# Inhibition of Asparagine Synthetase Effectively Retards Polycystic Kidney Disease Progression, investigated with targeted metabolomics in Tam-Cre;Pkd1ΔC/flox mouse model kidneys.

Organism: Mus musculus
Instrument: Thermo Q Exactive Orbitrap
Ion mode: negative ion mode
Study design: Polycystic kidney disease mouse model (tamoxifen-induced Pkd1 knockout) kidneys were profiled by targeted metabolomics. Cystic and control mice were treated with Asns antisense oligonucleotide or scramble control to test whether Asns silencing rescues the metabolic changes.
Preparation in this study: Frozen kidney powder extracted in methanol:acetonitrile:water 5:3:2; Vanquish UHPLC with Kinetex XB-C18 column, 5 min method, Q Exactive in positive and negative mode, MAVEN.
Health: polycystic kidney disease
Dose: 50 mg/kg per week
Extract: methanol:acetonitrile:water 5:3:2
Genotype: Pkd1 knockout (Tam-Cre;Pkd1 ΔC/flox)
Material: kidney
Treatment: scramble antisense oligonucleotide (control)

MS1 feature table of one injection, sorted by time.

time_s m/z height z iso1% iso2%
142 136.892 7.4e5 - - -
142 223.170 6.9e5 - - -
142 273.186 5.1e5 1 26 -
142 342.178 3.9e5 - - -
142 553.466 2.5e5 - - -
142 248.582 1.9e5 - - -
142 283.228 1.5e5 - - -
142 641.591 1.5e5 - - -
142 603.482 1.3e5 - - -
142 84.009 1.2e5 - - -
142 312.299 1.2e5 - - -
142 617.499 1.2e5 - - -
142 75.009 1.0e5 - - -
142 713.494 9.4e4 - - -
142 341.196 8.1e4 - - -
142 511.258 8.0e4 - - -
142 461.349 7.8e4 - - -
142 311.296 3.4e5 - - -
142 120.032 1.6e5 - - -
142 242.176 1.0e5 - - -
142 241.108 9.8e4 - - -
142 687.579 9.8e4 - - -
142 257.212 7.7e4 - - -
142 446.242 6.6e4 - - -
142 524.278 7.2e5 1 33 -
142 600.204 2.7e5 - - -
142 375.309 1.8e5 - - -
142 117.056 1.2e5 - - -
142 309.174 7.8e4 - - -
142 93.824 7.4e4 - - -
143 137.892 1.6e5 - - -
143 185.082 1.1e5 - - -
143 427.306 9.8e4 - - -
143 122.976 9.3e4 - - -
143 808.513 8.1e4 - - -
143 80.917 6.0e5 - - -
143 107.923 2.6e5 - - -
143 112.955 1.6e5 - - -
143 409.262 8.5e4 - - -
143 435.260 6.9e4 - - -
